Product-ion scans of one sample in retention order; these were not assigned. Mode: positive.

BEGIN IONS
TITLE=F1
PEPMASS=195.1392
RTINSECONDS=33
89.0575 999
107.0678 101
133.0860 806
135.0450 136
137.0439 73
138.0516 66
139.0327 85
148.1677 56
151.0949 68
161.9731 56
165.1143 66
170.0116 56
177.1018 143
178.0891 115
184.0622 71
188.9898 66
191.1432 61
193.0262 71
END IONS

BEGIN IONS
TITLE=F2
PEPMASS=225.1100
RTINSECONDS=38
97.0253 74
113.9631 98
120.0437 69
122.0336 66
141.9573 148
150.0613 69
163.0405 82
167.9762 69
176.0291 108
178.0673 66
178.0896 87
201.0022 79
203.0546 71
204.0582 71
209.0995 132
210.0986 82
212.0030 85
225.1111 999
END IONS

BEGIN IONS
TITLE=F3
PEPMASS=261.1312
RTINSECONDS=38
115.0739 111
115.0943 89
153.0450 81
181.0726 79
194.0719 106
195.0402 122
203.0027 95
209.1236 119
212.0598 89
215.1514 73
219.0912 73
223.0161 76
224.0622 127
228.0311 81
230.0348 79
243.1180 73
244.9817 92
261.1320 999
END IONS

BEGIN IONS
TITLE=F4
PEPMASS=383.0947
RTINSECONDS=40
85.0314 81
159.0763 78
181.1147 85
184.9939 64
193.1111 85
197.0405 81
207.0549 98
215.0593 90
225.1102 149
231.0008 66
242.9923 68
252.0732 115
252.1213 66
303.0383 90
314.0651 81
366.1016 71
366.1302 68
383.0956 999
END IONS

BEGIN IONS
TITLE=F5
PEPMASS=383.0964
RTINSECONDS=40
162.0798 80
175.0857 139
184.0744 89
207.0103 92
207.0622 92
211.0282 92
213.0778 86
215.0592 80
225.1034 104
231.0540 119
233.0418 95
246.9783 101
252.0696 104
253.0711 101
314.1089 95
317.0923 92
381.1172 125
383.1004 999
END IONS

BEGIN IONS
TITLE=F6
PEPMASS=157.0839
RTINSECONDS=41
95.0192 36
97.0262 41
97.0639 51
101.0294 36
106.9925 42
109.0597 32
115.0419 37
133.0308 32
137.0215 100
138.0183 44
139.0766 108
140.0743 48
141.0914 35
143.0472 35
143.9832 32
149.0348 38
155.0335 32
157.0827 999
END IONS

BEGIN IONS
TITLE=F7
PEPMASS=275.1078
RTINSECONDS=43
123.0448 383
169.0070 450
171.0815 400
175.1190 400
179.0761 466
183.1128 500
183.1614 516
186.0747 516
190.9602 883
199.0967 400
202.9749 600
207.0780 999
217.1053 400
229.0219 400
230.9650 550
239.1029 416
241.1434 466
250.0553 699
END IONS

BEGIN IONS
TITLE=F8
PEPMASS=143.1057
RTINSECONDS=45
85.0653 120
99.0418 93
106.9404 51
108.0793 57
111.0419 51
113.9611 63
115.0763 54
123.9878 84
124.0397 72
125.0942 800
128.9400 84
143.1060 999
END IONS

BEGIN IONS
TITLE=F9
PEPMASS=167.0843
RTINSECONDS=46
84.9576 430
114.0489 616
120.0816 290
121.0274 314
121.0994 314
121.1116 337
134.0066 523
135.0155 360
137.0601 372
143.9904 511
144.0632 430
145.9783 383
146.0432 348
149.0251 372
149.0595 999
152.0517 418
153.0590 302
158.0740 418
END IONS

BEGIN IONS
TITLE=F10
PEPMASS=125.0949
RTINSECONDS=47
83.0462 67
83.0616 84
84.9581 119
94.0277 55
95.0479 61
97.0657 76
97.0993 99
107.0867 338
125.0958 999
END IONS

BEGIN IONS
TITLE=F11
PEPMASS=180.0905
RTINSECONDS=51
97.1007 49
100.0351 72
105.0299 54
107.0444 67
107.0879 67
123.0424 78
125.0238 78
125.0969 78
133.0254 56
133.0464 65
135.0778 65
143.1085 96
150.0527 87
159.0349 54
162.0832 199
171.0844 999
172.0895 67
180.0907 271
END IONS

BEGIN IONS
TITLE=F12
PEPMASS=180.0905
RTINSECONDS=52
118.0500 52
125.0610 64
141.0274 111
162.0803 68
171.0859 999
180.0903 219
END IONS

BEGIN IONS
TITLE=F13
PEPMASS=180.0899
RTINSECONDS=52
81.0314 51
85.0653 81
125.0877 45
126.0984 96
127.0492 56
134.0792 51
140.9487 56
143.1104 73
144.0607 49
151.0712 66
157.9758 60
158.0562 62
162.0779 87
164.0804 60
168.0865 73
171.0852 999
172.0878 94
180.0903 489
END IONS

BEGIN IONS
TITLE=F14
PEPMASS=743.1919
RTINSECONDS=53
176.1019 72
185.0282 79
199.0612 67
200.0585 69
218.9750 86
233.0333 79
291.0801 65
297.0643 65
317.0152 62
321.1151 62
370.0281 84
383.0930 999
384.0956 108
385.1011 148
440.0847 76
445.0733 62
498.0121 72
501.1589 72
END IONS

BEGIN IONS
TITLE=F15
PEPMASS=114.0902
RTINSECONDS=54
85.0630 47
90.9462 91
97.0626 30
100.9428 37
114.0902 999
END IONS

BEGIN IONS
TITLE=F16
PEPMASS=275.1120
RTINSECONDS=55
115.0963 58
123.0862 60
128.0657 55
148.9877 55
153.0671 76
155.1039 55
165.1026 58
168.0373 60
171.0788 69
173.0627 60
188.0667 69
191.0792 76
196.1047 51
217.1029 83
220.7947 53
241.1018 55
259.0955 58
275.1092 999
END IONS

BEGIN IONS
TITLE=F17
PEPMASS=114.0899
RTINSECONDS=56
90.9465 65
96.0767 32
97.0682 56
114.0897 999
END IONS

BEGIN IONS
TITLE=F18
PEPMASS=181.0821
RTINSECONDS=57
86.0588 33
89.9398 29
121.0810 31
125.0944 37
128.9602 38
130.9661 30
131.0178 59
135.0810 51
139.9610 30
141.9589 128
142.9533 59
159.9429 30
159.9683 121
163.0755 34
165.0923 42
171.0851 37
177.9980 35
181.0812 999
END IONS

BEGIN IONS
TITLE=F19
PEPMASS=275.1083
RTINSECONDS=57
97.0987 60
110.0583 53
130.0886 63
154.9363 53
169.0255 53
172.9900 71
185.0072 79
191.0552 66
194.0218 53
205.0821 60
210.1489 55
228.0898 68
243.0827 68
245.1571 63
246.0380 71
257.1268 53
257.1878 60
275.1107 999
END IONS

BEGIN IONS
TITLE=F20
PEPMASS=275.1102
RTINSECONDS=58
116.9623 70
118.9235 55
131.9730 53
141.0897 65
159.1072 58
161.0703 65
161.0965 63
171.0281 65
174.0184 108
176.0693 81
213.0081 68
213.1621 60
217.1111 151
218.0792 63
250.9828 58
259.1091 60
264.0977 98
275.1113 999
END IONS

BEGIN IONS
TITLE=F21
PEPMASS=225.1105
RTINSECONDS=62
95.0501 70
105.0716 79
114.9798 73
132.9657 79
136.9323 61
179.0347 94
181.0929 61
183.0981 73
197.0492 67
201.9205 64
203.0193 73
203.0840 94
203.9269 64
206.9711 61
207.0127 61
209.1465 76
217.8435 64
225.1112 999
END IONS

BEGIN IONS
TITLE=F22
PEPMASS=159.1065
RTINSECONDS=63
81.0691 46
95.0830 68
97.0625 372
106.9913 74
123.0793 49
128.9486 43
129.0373 42
141.0891 999
142.0942 50
END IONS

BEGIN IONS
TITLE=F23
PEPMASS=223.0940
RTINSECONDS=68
109.0675 61
131.0895 79
136.9291 50
139.1117 49
145.0636 63
148.0877 49
154.0823 50
159.0097 50
163.0744 63
170.0811 57
174.0488 68
197.0813 57
200.0221 52
204.0420 75
205.0011 61
211.0752 49
212.0539 61
223.0956 999
END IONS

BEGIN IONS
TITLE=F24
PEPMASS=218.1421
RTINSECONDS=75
93.0671 46
99.0419 43
105.0810 40
109.0481 54
125.0647 54
138.0996 42
155.1057 107
155.1306 59
156.0609 43
165.0880 73
181.0893 42
183.1015 999
184.1091 71
185.1081 40
201.1024 43
END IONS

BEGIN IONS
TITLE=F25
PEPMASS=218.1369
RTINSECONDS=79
95.0855 47
97.0581 52
99.0427 50
126.0624 80
130.1234 90
137.0918 64
146.9414 50
155.1045 73
165.0862 118
172.9505 47
176.9418 54
181.0793 47
183.1011 999
184.1049 175
184.9912 66
197.0607 88
201.0226 64
201.1116 128
END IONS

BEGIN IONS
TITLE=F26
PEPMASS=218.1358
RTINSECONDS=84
84.0560 48
87.0395 51
95.0832 91
99.0442 117
101.0607 62
123.0842 88
127.0737 91
144.0815 64
165.0926 129
175.0610 55
179.0561 57
183.1026 999
184.1053 141
185.1076 55
188.9850 79
199.1376 81
201.1112 69
216.1715 60
END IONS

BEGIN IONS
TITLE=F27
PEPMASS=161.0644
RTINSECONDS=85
97.0042 70
115.0050 85
116.9296 52
118.9440 52
126.0397 115
129.0401 82
130.0487 82
133.0419 52
137.0379 118
138.0457 164
139.0024 67
139.0506 158
141.9545 79
145.0195 97
148.0548 100
161.0658 999
END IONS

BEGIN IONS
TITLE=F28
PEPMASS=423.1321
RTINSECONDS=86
123.0439 60
139.0362 241
207.0623 45
221.0724 65
223.0560 49
223.0935 999
223.2096 41
224.0955 132
225.1084 229
291.0870 679
292.0864 114
END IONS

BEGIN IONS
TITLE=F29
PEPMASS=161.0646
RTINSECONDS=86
100.9916 62
106.9236 80
113.9628 90
126.0407 77
130.0466 96
130.9929 53
138.0437 223
139.0513 87
141.0169 87
141.9537 118
142.0392 65
147.0502 383
148.0555 102
161.0656 999
END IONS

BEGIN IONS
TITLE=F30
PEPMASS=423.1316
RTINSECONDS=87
111.0098 64
123.0443 359
139.0398 252
147.0415 127
161.0514 52
165.0549 100
199.0735 59
221.0819 68
223.0956 711
224.0094 59
225.0805 71
225.1056 239
227.0879 63
265.1396 59
291.0890 999
292.0848 283
332.9512 56
342.1010 56
END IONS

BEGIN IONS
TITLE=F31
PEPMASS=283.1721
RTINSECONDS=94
89.0576 999
90.0660 196
97.0655 104
107.0677 144
109.0618 104
121.0304 104
133.0855 783
134.0537 108
134.0927 132
139.0368 96
177.1109 268
179.1257 100
182.0886 124
195.1230 264
239.0894 100
244.0112 100
253.0652 204
277.0551 120
END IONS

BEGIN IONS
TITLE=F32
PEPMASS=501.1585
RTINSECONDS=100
123.0455 34
139.0267 37
153.0542 47
153.0693 39
165.0563 37
185.0794 62
268.0523 39
274.0929 35
297.1357 66
299.1748 34
303.1291 40
317.0829 34
324.1150 41
379.0769 35
487.1869 38
498.1877 41
499.1317 147
501.1596 999
END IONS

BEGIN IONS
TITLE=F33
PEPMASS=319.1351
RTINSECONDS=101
117.0710 35
128.0614 37
163.0856 34
178.0501 56
197.0798 38
205.0882 34
210.9189 35
217.0995 35
221.0722 65
222.0555 34
223.0934 35
245.0635 35
251.0921 35
261.1296 100
281.0994 57
300.1868 84
303.1471 72
319.1369 999
END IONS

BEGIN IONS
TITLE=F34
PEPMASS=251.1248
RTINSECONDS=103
89.0592 59
113.0615 84
151.1790 109
169.0331 102
176.0434 112
177.0067 65
194.0378 84
204.0818 78
205.9364 78
208.9655 84
215.1054 65
219.0284 59
221.0342 102
233.0888 68
234.1258 90
242.0642 84
243.0152 127
251.1281 999
END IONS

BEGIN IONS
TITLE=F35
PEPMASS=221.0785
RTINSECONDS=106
91.0376 63
113.0622 74
113.9830 66
136.1093 63
147.0802 74
158.1249 82
158.9739 66
176.0623 63
179.1152 71
184.9487 63
187.1134 63
198.0369 102
198.0569 66
202.0484 63
211.0662 115
213.0613 88
219.0834 69
221.0803 999
END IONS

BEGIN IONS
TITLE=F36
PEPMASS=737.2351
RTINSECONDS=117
170.0546 84
185.0775 103
227.0866 65
229.0581 67
234.9843 64
283.0508 75
287.0456 64
351.1078 102
446.6629 64
498.1500 999
498.6530 577
499.0899 67
499.1375 183
501.1547 197
517.1201 141
523.1343 67
533.0953 67
535.1362 84
END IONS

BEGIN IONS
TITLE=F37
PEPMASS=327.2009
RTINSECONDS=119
89.0585 884
132.9525 42
133.0864 999
134.0885 70
148.0736 44
177.1107 355
178.1136 112
195.1255 70
201.1236 42
212.0144 47
221.1378 96
235.1447 42
239.1524 114
277.0724 67
283.1753 196
309.1716 49
325.1618 45
327.2026 737
END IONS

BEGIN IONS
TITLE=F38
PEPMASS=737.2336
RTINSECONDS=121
139.0363 42
167.0743 46
185.0817 323
259.0626 68
274.0773 53
282.1023 46
295.0501 56
351.0938 50
352.0945 55
403.0917 66
427.0930 41
441.1734 46
498.1476 999
498.6519 518
499.1526 168
499.6590 43
501.1600 57
517.1204 100
END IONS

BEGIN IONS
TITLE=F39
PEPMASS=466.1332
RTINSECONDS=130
97.0334 104
97.0742 110
106.0270 246
124.0383 246
131.0468 102
181.0491 999
182.0502 268
211.0869 163
224.1100 129
225.1486 118
268.0800 399
269.1005 102
279.1233 190
281.1300 147
283.1168 104
283.1550 332
296.8520 102
466.1359 565
END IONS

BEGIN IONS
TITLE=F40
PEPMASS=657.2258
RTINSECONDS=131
156.0106 351
271.0316 999
272.0324 128
273.0280 85
409.1837 47
END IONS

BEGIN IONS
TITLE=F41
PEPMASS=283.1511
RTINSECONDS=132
125.0583 38
139.0366 56
145.0968 45
147.0990 51
148.0476 47
161.0800 45
177.0051 42
180.0332 44
201.0703 39
241.9925 42
249.1055 44
264.0320 39
265.1162 78
265.1418 189
266.1415 77
269.7931 39
281.1331 243
283.1533 999
END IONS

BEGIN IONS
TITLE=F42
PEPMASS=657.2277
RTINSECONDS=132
156.0100 552
157.0136 81
158.0083 46
207.1342 121
225.1287 46
255.1326 41
269.1405 46
271.0311 999
272.0329 93
273.0279 145
325.1558 40
383.1691 40
387.1967 42
409.1766 73
639.1718 58
END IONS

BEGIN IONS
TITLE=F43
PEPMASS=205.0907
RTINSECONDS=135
95.0825 41
118.9972 19
125.0964 19
137.0559 28
139.0453 19
145.0149 27
148.0487 28
149.0967 56
151.0684 18
161.0638 163
179.0474 18
183.0786 202
185.0445 26
186.1249 19
186.2268 19
187.1001 19
187.9504 19
205.0906 999
END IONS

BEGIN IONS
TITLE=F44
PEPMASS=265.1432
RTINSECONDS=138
95.0482 105
119.0862 68
121.0620 52
131.0856 42
133.0633 37
137.0560 47
149.0543 50
171.0812 37
175.0722 108
183.1162 50
193.0845 170
196.0518 55
217.1182 44
223.0972 39
229.1229 45
248.1397 50
252.0876 49
265.1451 999
END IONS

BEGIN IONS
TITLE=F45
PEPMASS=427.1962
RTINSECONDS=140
87.0408 52
124.9977 55
159.1091 81
171.0728 41
175.0749 69
184.0738 879
185.0756 55
187.1131 46
193.0847 92
239.1270 60
265.1435 999
266.1467 193
267.1553 47
425.1837 44
END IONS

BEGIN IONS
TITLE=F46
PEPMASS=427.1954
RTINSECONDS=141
105.0719 73
111.0428 88
124.9987 81
135.0806 44
159.0803 47
159.1150 54
169.0965 44
171.1120 40
184.0734 607
187.1156 123
193.0815 131
247.1312 53
265.1445 999
266.1475 85
407.1947 48
409.1837 54
425.2047 88
425.2370 63
END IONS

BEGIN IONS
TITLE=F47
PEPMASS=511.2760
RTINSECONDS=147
131.0505 17
147.0446 15
156.0124 15
163.0756 28
167.0718 15
181.0487 73
189.0939 14
191.0710 16
193.0835 20
265.1398 46
267.1191 18
267.1564 275
268.1611 42
285.0203 37
347.1526 17
509.2247 15
509.2513 13
511.2715 999
END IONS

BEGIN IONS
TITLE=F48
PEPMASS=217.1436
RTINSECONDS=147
108.9954 92
111.0436 183
123.0692 92
125.0969 115
133.0632 121
136.0972 79
139.1143 88
154.9396 82
155.0712 102
159.0361 92
161.0657 79
163.1195 98
165.0838 79
175.0669 167
187.0554 98
194.0863 88
196.0829 128
217.1445 999
END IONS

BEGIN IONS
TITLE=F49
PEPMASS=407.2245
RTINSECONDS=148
126.0510 18
147.1134 16
148.9477 20
151.0412 38
199.1080 18
206.9599 19
209.1225 17
242.0882 25
279.0717 18
290.1308 17
308.0543 17
315.1422 20
327.1035 25
328.6661 17
349.1798 19
405.1731 68
405.2094 283
407.2260 999
END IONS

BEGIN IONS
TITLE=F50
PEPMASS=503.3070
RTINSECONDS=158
87.0406 94
89.0584 605
90.0610 50
133.0854 999
134.0895 101
175.0950 111
177.1123 637
207.1387 73
221.1377 182
265.1679 139
278.1405 42
281.1319 51
283.1540 70
415.2431 46
459.2753 116
503.3080 875
END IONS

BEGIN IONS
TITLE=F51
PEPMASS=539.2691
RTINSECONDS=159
123.0431 119
153.0554 40
168.0669 36
181.0488 310
182.0506 40
199.0536 61
205.0860 48
219.1015 83
237.1145 34
281.1368 92
283.0974 53
283.1503 181
293.1490 42
307.1476 41
343.1055 57
481.2638 97
537.2696 38
539.2672 999
END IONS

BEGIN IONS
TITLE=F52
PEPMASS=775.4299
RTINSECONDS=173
89.0592 6
133.0875 8
754.4529 11
771.4736 26
772.4770 15
773.4850 7
775.4299 999
END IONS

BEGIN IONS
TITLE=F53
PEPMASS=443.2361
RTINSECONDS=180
89.0583 130
133.0848 84
144.0774 24
177.1122 26
231.1248 18
247.1350 23
305.1623 20
313.1749 20
335.1878 19
349.1826 31
405.2126 17
432.2496 67
432.7473 48
437.2350 38
440.2269 75
440.7303 194
441.2292 64
443.2363 999
END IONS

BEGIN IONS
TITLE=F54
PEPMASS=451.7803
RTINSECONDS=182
89.0585 999
101.0590 121
133.0850 743
145.0842 87
177.1117 299
214.1292 79
221.1383 107
236.1471 100
305.1577 102
349.1815 90
371.2262 70
393.2093 104
405.2061 67
415.2501 64
437.2335 106
443.2660 303
443.7714 92
449.2343 143
END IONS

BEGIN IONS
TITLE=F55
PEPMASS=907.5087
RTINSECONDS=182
89.0602 14
133.0844 14
886.5287 7
903.5573 31
904.5603 23
907.5090 999
END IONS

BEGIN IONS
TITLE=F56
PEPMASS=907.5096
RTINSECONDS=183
89.0573 7
133.0841 14
177.1118 12
563.2116 5
903.5536 31
904.5602 18
905.5186 5
905.5587 5
907.5095 999
END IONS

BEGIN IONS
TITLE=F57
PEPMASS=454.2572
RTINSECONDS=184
87.0424 161
89.0585 919
101.0588 146
133.0854 999
150.0774 94
166.0902 139
177.1110 518
210.1209 110
221.1377 181
236.1397 114
261.1306 98
305.1545 112
371.2263 157
393.2056 155
405.2103 100
437.2323 248
443.7670 107
454.2544 241
END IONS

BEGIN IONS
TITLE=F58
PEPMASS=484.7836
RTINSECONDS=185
87.0422 91
89.0581 794
133.0851 658
145.0867 82
177.1103 245
305.1580 150
349.1828 193
393.2113 238
405.2096 89
437.2318 217
449.2388 197
462.2406 94
465.2812 228
465.7837 99
473.7891 153
476.2723 999
476.7740 421
481.2568 207
END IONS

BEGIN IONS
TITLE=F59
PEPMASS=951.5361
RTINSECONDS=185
89.0589 10
133.0849 18
134.0918 6
177.1099 11
930.5510 6
947.5829 43
948.5855 23
949.5855 6
951.5355 999
END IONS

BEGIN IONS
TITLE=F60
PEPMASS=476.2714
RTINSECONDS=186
87.0424 90
89.0589 999
101.0584 159
133.0851 920
134.0891 82
145.0865 86
166.0904 97
177.1115 381
189.1133 80
305.1580 76
349.1820 129
361.1847 84
393.2070 146
405.2099 99
437.2337 195
449.2340 82
465.2795 197
476.2679 135
END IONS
